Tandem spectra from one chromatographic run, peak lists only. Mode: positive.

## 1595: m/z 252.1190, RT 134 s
mz	Rel. Int.
43.054	1
73.030	4
99.050	4
117.056	4
119.036	2
136.065	100

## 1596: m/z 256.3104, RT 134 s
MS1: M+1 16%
mz	Rel. Int.
43.057	9
45.033	9
56.049	5
57.073	5
60.084	14
69.071	5
71.051	9
81.037	5
85.103	9
99.049	5
112.035	5
117.057	5
119.036	9
133.109	5
136.067	86
144.125	5
169.081	5
169.840	4
170.104	5
174.094	4
175.126	5
175.804	4
178.099	4
179.797	4
181.043	4
183.087	4
184.110	4
185.061	4
186.822	4
187.008	4
188.042	4
188.875	4
193.181	4
194.083	4
211.098	5
256.308	100

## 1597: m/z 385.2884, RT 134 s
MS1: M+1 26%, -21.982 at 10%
mz	Rel. Int.
55.054	33
59.055	33
67.055	67
79.061	33
81.070	33
91.053	67
93.067	33
95.090	33
105.079	33
107.058	33
119.093	67
121.107	33
133.103	33
136.065	33
141.099	33
147.056	33
159.123	100
169.095	33
233.035	29
235.919	29
236.085	29
238.297	29
240.223	29
242.067	29
254.913	33
256.301	67
293.193	100
295.209	33
311.202	67
313.218	33
319.279	33
321.225	33
324.339	33
335.076	33
339.215	33
354.185	33

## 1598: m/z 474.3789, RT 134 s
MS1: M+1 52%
mz	Rel. Int.
81.072	8
84.095	8
85.034	15
91.056	8
93.069	8
95.088	8
119.094	8
135.106	8
136.829	8
144.083	8
147.907	8
150.901	8
220.092	8
241.093	8
293.184	8
298.742	8
307.228	8
308.118	8
309.790	8
324.804	7
327.136	7
328.673	7
328.961	7
329.165	7
329.706	7
341.058	8
361.138	8
368.199	8
400.086	8
418.259	8
418.397	8
441.243	8
442.070	8
454.550	8
472.877	8
474.372	100

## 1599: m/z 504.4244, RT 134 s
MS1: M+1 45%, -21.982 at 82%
mz	Rel. Int.
40.952	25
52.975	25
56.991	25
60.084	50
74.094	25
81.070	25
85.030	100
95.089	25
107.089	50
108.099	25
109.106	75
121.098	25
135.131	25
139.883	25
149.955	25
162.977	25
209.221	25
215.139	25
218.095	25
239.189	25
281.035	25
285.356	25
297.211	25
298.907	25
311.085	50
312.065	25
327.279	25
337.249	25
344.811	25
360.196	25
406.300	25
416.123	25
424.380	25
428.987	25
441.376	25
445.336	25

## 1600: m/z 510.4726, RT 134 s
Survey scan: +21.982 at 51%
mz	Rel. Int.
60.086	8
68.098	4
72.085	4
85.031	19
149.137	4
170.065	4
184.079	4
233.174	4
267.127	4
313.708	4
313.950	4
318.167	3
325.253	4
338.295	4
339.290	4
341.313	4
349.375	4
353.292	8
356.939	4
362.212	3
362.914	3
363.878	3
364.111	3
365.166	3
365.808	3
365.980	3
369.670	8
395.718	4
404.896	4
451.394	4
485.223	4
489.810	4
492.313	4
502.853	4
504.420	12
510.470	100

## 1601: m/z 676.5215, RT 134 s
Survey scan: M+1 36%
mz	Rel. Int.
184.081	100
535.502	1
676.519	36

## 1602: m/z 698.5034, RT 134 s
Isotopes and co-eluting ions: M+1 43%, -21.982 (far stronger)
mz	Rel. Int.
73.068	3
86.096	3
95.077	2
116.960	2
125.003	3
146.982	3
184.079	92
184.992	3
185.112	2
195.849	2
221.134	2
247.155	2
295.119	2
305.934	2
318.711	2
325.816	2
329.770	2
351.295	2
369.138	2
450.329	2
451.335	2
460.191	2
468.340	2
478.784	2
480.206	2
493.449	3
496.917	2
515.445	6
520.900	2
535.482	10
552.649	2
557.403	2
639.428	19
676.515	100
696.387	5
698.499	78

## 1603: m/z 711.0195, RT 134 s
mz	Rel. Int.
40.068	7
111.045	7
120.973	7
146.979	7
164.012	26
165.007	7
184.077	13
185.076	7
190.226	7
225.846	7
243.140	7
265.185	7
366.128	7
367.116	7
450.329	7
451.326	13
457.227	7
463.798	7
467.215	7
493.465	7
505.188	7
515.442	13
521.464	7
547.500	13
548.497	7
549.933	7
569.479	7
570.479	20
583.897	7
588.933	7
639.432	26
667.466	13
668.483	13
694.182	13
696.039	13
698.525	100

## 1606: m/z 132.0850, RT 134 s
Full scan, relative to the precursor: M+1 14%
mz	Rel. Int.
40.037	29
41.038	33
42.983	29
43.949	29
44.053	67
44.916	29
48.014	29
50.998	29
55.055	29
57.059	29
58.997	33
62.930	100
65.038	29
67.928	29
68.030	33
69.075	67
71.081	29
71.952	29
72.989	29
73.884	29
74.062	29
77.041	100
78.882	29
82.092	29
86.099	67
89.045	29
89.922	29
91.056	29
93.066	29
94.077	29
95.964	29
98.053	29
104.055	33
105.029	33
115.059	33
117.068	33

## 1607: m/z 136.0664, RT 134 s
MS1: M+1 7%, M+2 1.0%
mz	Rel. Int.
55.030	2
65.017	4
67.031	10
77.042	2
81.032	1
82.043	7
91.054	1
92.025	33
93.059	2
94.043	12
109.012	6
119.039	100
121.100	1
136.065	44

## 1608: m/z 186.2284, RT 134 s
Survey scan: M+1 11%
mz	Rel. Int.
41.039	34
42.035	17
43.054	100
46.064	34
54.065	15
55.019	17
57.070	68
65.017	17
68.053	34
69.034	17
71.087	51
74.099	51
77.038	34
86.056	17
92.028	34
93.063	17
94.039	17
96.868	17
98.066	17
100.023	17
106.047	17
109.052	17
112.063	17
119.039	85
124.025	17
131.063	17
134.843	17
136.067	51
138.033	17
139.060	15
140.030	15
141.058	17
159.059	17
168.046	17
183.938	17
186.230	34

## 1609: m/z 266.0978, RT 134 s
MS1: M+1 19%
mz	Rel. Int.
41.040	10
50.017	5
59.049	5
73.031	10
78.963	5
81.960	5
87.047	10
94.043	5
98.053	5
100.077	10
115.083	16
123.059	5
128.076	10
130.037	5
131.019	5
136.065	100
150.031	5
153.027	5
161.891	5
174.029	5
177.032	5
177.970	4
178.086	4
179.055	5
180.093	4
181.064	4
188.084	4
189.873	4
204.146	5
211.807	5
215.226	5
224.033	10
234.193	5
236.044	5
241.178	5
266.102	10

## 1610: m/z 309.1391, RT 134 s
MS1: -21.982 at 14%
mz	Rel. Int.
59.049	22
62.083	11
86.005	11
91.053	34
91.941	11
100.050	11
101.063	22
102.040	22
108.024	11
115.027	11
126.056	11
128.056	100
130.058	11
132.080	11
136.064	34
139.098	11
142.039	11
143.088	11
145.085	22
146.079	11
148.030	11
152.043	11
159.025	11
162.095	11
164.053	11
166.988	11
174.062	66
177.107	22
179.853	11
182.986	11
198.070	11
207.070	11
230.105	11
231.151	11
233.050	11
263.123	22

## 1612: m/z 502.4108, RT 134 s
mz	Rel. Int.
60.082	10
67.055	4
79.053	4
81.072	6
85.030	19
91.054	4
93.073	4
95.090	4
105.074	4
117.077	2
119.090	2
121.104	2
123.125	2
133.103	4
135.123	4
136.065	2
144.102	4
149.104	2
157.196	2
161.139	2
175.156	2
175.968	2
177.135	2
182.063	2
185.158	2
195.006	6
229.283	2
243.028	2
258.070	2
259.237	2
264.268	2
267.256	2
313.278	4
330.288	6
428.382	10
502.411	100

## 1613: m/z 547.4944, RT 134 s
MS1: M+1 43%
mz	Rel. Int.
54.908	5
67.059	5
69.076	10
81.072	10
83.085	10
85.069	5
93.073	5
95.082	10
97.103	10
109.105	5
121.106	15
123.120	10
135.121	10
137.143	5
141.131	5
145.095	5
153.137	5
167.144	5
184.071	5
201.057	5
205.992	5
208.953	5
219.224	10
237.230	15
257.091	5
298.108	5
305.140	5
308.305	5
313.357	5
361.282	5
392.955	5
403.918	10
430.373	5
436.242	5
502.411	38
547.497	100

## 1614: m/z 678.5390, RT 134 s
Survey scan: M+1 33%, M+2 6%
mz	Rel. Int.
86.099	1
184.081	100
678.538	46

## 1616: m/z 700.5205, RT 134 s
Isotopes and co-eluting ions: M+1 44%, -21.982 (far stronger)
mz	Rel. Int.
71.088	1
86.099	2
146.986	5
184.079	2
391.249	1
413.221	1
452.284	1
495.452	3
517.444	8
547.493	32
641.441	29
688.477	1
698.402	1
700.517	100

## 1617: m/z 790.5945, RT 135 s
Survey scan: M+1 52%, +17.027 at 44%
mz	Rel. Int.
86.096	2
124.086	5
169.031	5
182.789	2
184.079	54
185.043	2
211.149	2
339.321	2
365.322	2
371.759	2
380.034	5
417.270	2
424.093	2
435.294	2
438.261	2
443.800	2
452.757	2
467.397	2
491.384	2
491.752	2
495.452	7
517.451	12
565.334	2
578.394	2
581.772	2
631.446	2
641.441	37
649.549	21
659.253	2
688.440	2
700.517	100
732.593	5
754.567	7
756.579	10
772.578	15
790.596	50

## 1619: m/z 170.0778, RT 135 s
mz	Rel. Int.
41.041	8
68.943	9
79.058	9
80.054	9
81.064	19
82.049	19
83.040	9
84.003	8
91.057	9
92.053	19
93.065	28
97.038	9
106.073	9
107.048	19
116.053	28
116.863	8
117.062	8
120.010	8
124.087	19
124.901	8
125.014	9
126.039	8
126.961	8
128.065	9
131.005	9
132.140	8
134.071	38
136.832	8
138.099	9
142.066	9
143.071	19
152.074	19
153.048	28
164.208	9
168.066	9
170.078	100

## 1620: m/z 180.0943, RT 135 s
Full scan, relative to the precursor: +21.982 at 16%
mz	Rel. Int.
41.040	15
43.018	7
45.035	54
46.069	7
55.029	7
56.967	15
57.071	15
60.046	7
68.024	15
70.041	15
71.062	15
74.024	7
77.042	7
81.964	15
91.035	7
92.036	7
95.038	7
97.991	68
103.954	15
106.045	7
107.051	69
108.058	7
110.036	100
112.063	7
116.006	7
120.083	15
121.084	7
122.039	7
123.053	7
131.959	7
135.036	37
136.082	15
137.085	22
138.048	15
163.063	15
180.091	48

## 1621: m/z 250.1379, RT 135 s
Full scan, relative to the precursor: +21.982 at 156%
mz	Rel. Int.
43.018	36
51.980	18
56.967	18
59.051	36
60.044	18
64.089	18
69.036	18
72.969	18
80.051	36
81.035	36
84.048	89
88.076	18
96.048	71
97.032	18
98.060	36
98.980	36
101.062	71
105.075	18
107.048	18
107.953	18
109.029	36
114.036	18
114.967	18
119.036	18
123.059	18
126.061	71
126.975	18
129.055	18
130.037	18
135.034	18
136.062	54
138.063	36
144.066	100
145.048	18
148.068	18
180.093	71

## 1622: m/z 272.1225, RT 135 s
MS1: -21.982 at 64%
mz	Rel. Int.
45.943	13
75.029	100
79.060	13
93.074	40
96.005	13
97.103	13
97.994	13
107.086	13
111.020	13
120.032	13
120.852	13
121.104	13
124.051	13
126.056	26
128.043	13
129.946	13
131.087	13
132.056	13
133.104	26
135.119	13
137.062	13
152.074	13
162.081	13
168.006	13
171.066	13
191.132	13
198.058	13
199.086	11
203.877	11
204.104	13
204.870	11
210.088	13
230.092	13
242.914	13
251.919	13
259.914	13

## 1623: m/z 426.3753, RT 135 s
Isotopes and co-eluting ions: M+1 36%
mz	Rel. Int.
48.019	2
60.082	20
69.070	4
72.958	2
81.069	2
82.912	2
83.092	2
85.031	100
93.070	2
95.088	4
97.103	2
109.109	2
111.066	2
121.101	2
123.164	2
135.118	4
139.117	2
144.107	4
149.135	2
157.055	4
158.963	2
165.169	2
181.173	2
192.075	2
228.932	2
241.154	2
247.252	4
255.166	2
265.265	2
269.175	2
283.209	4
297.201	2
311.236	2
347.046	2
367.307	8
426.377	80

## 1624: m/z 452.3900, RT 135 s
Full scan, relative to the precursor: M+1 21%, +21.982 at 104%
mz	Rel. Int.
55.019	14
60.080	14
85.033	54
97.048	14
109.098	14
120.086	100
136.072	14
155.052	14
162.061	14
174.064	14
191.186	14
203.837	14
233.172	27
235.196	14
239.737	14
254.785	14
279.177	14
297.223	14
311.281	12
312.860	12
313.208	12
316.262	12
316.742	12
316.995	12
319.969	12
320.913	12
324.247	12
367.307	14
409.134	14
418.089	14
426.374	83
427.126	14
434.178	14
440.110	14
444.073	14
452.392	68

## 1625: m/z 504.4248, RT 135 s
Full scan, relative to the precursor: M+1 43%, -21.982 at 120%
mz	Rel. Int.
60.085	6
67.055	6
77.040	3
81.075	3
85.030	37
93.071	6
95.096	3
109.103	3
111.124	6
121.103	6
133.090	3
133.855	3
135.114	3
138.886	3
160.160	3
161.130	3
163.160	3
175.096	3
185.051	3
191.174	3
197.783	3
208.862	3
223.012	3
239.224	3
243.756	3
248.002	3
294.038	3
295.800	3
324.108	3
342.940	3
371.266	3
373.185	3
384.094	3
388.904	6
445.353	6
504.423	100

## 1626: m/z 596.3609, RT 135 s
mz	Rel. Int.
70.973	5
85.033	5
87.047	5
88.094	5
95.913	5
101.975	5
136.068	5
138.931	5
146.045	5
156.153	5
163.133	5
176.160	5
184.081	100
194.089	5
197.868	5
218.174	5
245.983	5
247.173	5
255.968	5
267.102	5
268.996	10
286.703	5
306.713	5
346.839	5
364.857	10
370.073	5
371.201	5
380.826	5
412.793	5
421.161	10
439.282	5
454.145	5
455.332	5
498.218	5
504.426	25
505.352	5

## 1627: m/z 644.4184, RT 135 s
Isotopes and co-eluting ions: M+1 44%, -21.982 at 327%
mz	Rel. Int.
110.132	25
137.138	25
177.092	25
184.083	75
216.084	25
224.208	25
230.258	25
235.778	25
239.126	25
239.850	25
244.179	25
245.725	25
263.841	25
280.032	50
284.703	25
305.169	25
309.202	25
317.836	25
328.291	25
328.984	25
339.311	25
355.350	25
357.767	25
360.044	50
386.823	25
392.189	25
394.799	25
410.398	25
414.041	25
442.197	25
458.513	25
461.331	50
473.335	25
493.015	25
503.401	100
585.351	50

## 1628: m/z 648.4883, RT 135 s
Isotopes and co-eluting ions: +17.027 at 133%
mz	Rel. Int.
59.050	2
86.099	4
104.109	2
114.991	2
124.062	2
125.003	2
136.049	2
157.182	2
184.079	100
185.087	2
198.907	2
200.249	2
207.920	2
217.158	2
239.820	2
257.242	2
294.181	2
313.733	2
323.926	2
338.225	2
344.738	2
357.932	2
376.412	2
382.121	2
405.971	2
437.173	2
450.397	2
450.946	4
465.816	2
503.388	4
507.445	4
513.991	2
585.303	2
623.996	2
626.382	2
644.402	6

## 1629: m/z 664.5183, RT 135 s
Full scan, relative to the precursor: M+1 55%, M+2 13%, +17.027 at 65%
mz	Rel. Int.
148.859	2
159.875	2
184.081	100
187.071	2
209.101	2
210.751	2
255.261	2
282.287	2
289.260	2
304.777	2
358.238	2
376.761	2
384.361	2
422.015	2
428.033	2
428.190	2
440.234	4
454.316	4
481.213	2
489.399	2
490.083	4
495.289	4
496.253	2
504.237	2
507.410	2
521.477	2
522.475	4
523.478	22
542.084	2
550.315	2
551.367	2
552.371	6
554.765	2
608.423	8
648.472	6
664.528	32

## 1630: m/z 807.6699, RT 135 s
mz	Rel. Int.
58.084	4
98.913	4
103.002	4
126.991	4
184.079	100
185.080	8
186.081	4
195.973	4
196.165	4
235.000	4
235.230	4
275.257	4
285.254	4
334.865	4
356.132	4
446.520	4
454.933	4
517.556	4
521.480	4
522.469	4
523.504	8
531.353	4
535.980	4
551.229	4
552.348	4
562.518	4
587.685	4
608.423	4
611.526	4
633.287	4
637.159	4
648.518	4
660.646	4
664.542	8
666.551	4
747.523	4

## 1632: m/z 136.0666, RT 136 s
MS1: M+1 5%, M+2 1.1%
mz	Rel. Int.
55.032	1
65.014	14
67.030	10
72.047	1
77.037	1
82.043	1
91.057	3
92.026	22
94.048	8
108.055	1
109.055	4
119.039	100
136.067	44

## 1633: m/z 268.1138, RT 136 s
mz	Rel. Int.
57.035	4
59.057	4
59.973	4
61.046	4
73.032	7
83.087	4
85.949	4
92.026	18
92.920	7
93.061	4
94.042	4
119.038	31
120.083	4
121.070	4
122.065	4
123.083	4
133.053	4
134.830	4
136.067	100
137.065	4
146.070	4
150.065	4
151.155	4
169.050	4
180.187	7
183.818	4
195.927	7
196.063	4
196.971	7
208.198	4
218.887	4
219.909	4
222.023	4
223.983	15
250.994	4
251.884	4

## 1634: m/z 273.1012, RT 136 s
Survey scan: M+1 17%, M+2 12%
mz	Rel. Int.
69.057	2
75.030	2
76.023	2
77.042	2
86.100	2
89.010	4
93.070	4
95.078	2
100.009	2
103.057	8
105.072	2
106.852	2
109.073	2
113.929	2
120.083	100
123.062	2
125.068	2
136.067	4
159.034	2
165.070	2
172.167	2
174.069	2
188.981	2
190.901	2
191.083	2
191.771	2
192.871	2
193.021	2
193.160	2
194.092	2
197.094	2
198.947	2
207.062	2
208.176	2
228.076	4
251.077	2

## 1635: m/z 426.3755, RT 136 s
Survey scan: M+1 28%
mz	Rel. Int.
60.082	17
81.072	3
83.086	2
85.031	100
95.090	2
97.103	2
109.102	2
117.964	1
120.086	1
121.103	2
123.120	4
125.104	1
129.032	1
135.119	2
139.112	2
144.107	4
147.050	1
149.139	1
151.148	1
157.057	2
167.155	1
180.031	1
181.162	1
195.183	1
227.132	2
247.248	3
255.171	2
262.943	1
265.259	7
269.185	2
271.215	1
283.209	2
297.214	2
311.249	1
367.293	10
426.371	71

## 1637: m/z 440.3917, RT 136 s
mz	Rel. Int.
43.011	10
50.958	10
60.080	31
67.056	10
74.059	10
85.031	100
86.091	10
125.097	10
132.981	10
143.085	10
156.076	10
175.848	10
184.045	10
192.939	10
196.788	10
241.134	10
244.777	10
279.266	10
283.204	10
285.218	10
293.184	10
310.377	21
327.159	10
327.856	9
329.849	10
330.127	9
332.124	9
355.122	10
356.681	10
359.178	10
369.308	31
381.301	21
413.087	10
423.130	10
423.240	10
428.393	75

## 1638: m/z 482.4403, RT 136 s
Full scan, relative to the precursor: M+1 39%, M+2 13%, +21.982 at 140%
mz	Rel. Int.
40.977	5
60.079	9
63.925	5
71.087	9
83.090	5
85.030	89
89.062	5
97.068	5
135.163	5
144.114	5
147.839	5
153.137	5
159.014	5
161.086	5
167.937	5
169.154	5
232.925	5
286.304	5
293.764	5
310.322	9
311.212	5
313.288	9
319.261	5
321.328	9
353.278	5
361.178	4
362.389	4
365.112	4
367.024	4
392.304	5
394.202	5
413.936	5
423.367	14
437.464	5
440.364	5
482.435	100

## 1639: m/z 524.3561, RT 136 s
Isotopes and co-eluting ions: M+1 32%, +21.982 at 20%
mz	Rel. Int.
71.069	4
75.037	4
84.080	4
85.034	4
86.100	4
113.101	4
145.104	4
184.081	100
186.998	4
204.028	4
207.076	4
208.036	4
212.003	4
222.987	4
270.968	4
279.078	4
286.109	4
294.205	4
316.680	4
322.014	4
348.351	4
383.257	4
386.033	4
395.251	4
397.325	3
400.224	3
406.266	4
411.381	4
420.164	4
438.143	4
478.360	4
480.101	4
482.429	18
483.219	4
497.776	4
524.363	14

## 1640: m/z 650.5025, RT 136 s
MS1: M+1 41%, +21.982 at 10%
mz	Rel. Int.
86.103	1
184.079	100
185.082	1
186.083	1
509.470	2
650.496	19

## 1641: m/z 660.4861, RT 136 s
mz	Rel. Int.
65.897	4
85.107	8
86.099	4
87.061	8
113.046	4
117.082	4
124.997	4
133.069	4
149.010	4
159.101	4
182.886	4
184.079	100
185.087	4
213.024	4
237.224	4
268.275	4
272.782	4
279.181	4
301.266	4
313.295	4
328.946	4
343.070	4
382.281	11
387.780	4
406.260	4
418.914	4
465.934	4
467.382	8
495.349	4
509.410	4
519.457	63
529.647	4
540.355	4
541.159	4
601.306	8
650.485	53

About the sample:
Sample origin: Homo sapiens
Acquired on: ABI Sciex 6600 TripleTOF
Study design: Untargeted metabolomics of MCF-7 breast cancer cells comparing control cells with YEATS4 knockdown cells. The study tests how this histone crotonylation reader affects fatty acid metabolism. Pooled QC samples were also run.
Strain: MCF-7
Material: breast cancer cells
Genotype: wild type
This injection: sample source: MCF-7 cell; chromatography: Reversed phase; ACQUITY UPLC BEH Amide (100 x 2.1mm,1.7um)
Dataset: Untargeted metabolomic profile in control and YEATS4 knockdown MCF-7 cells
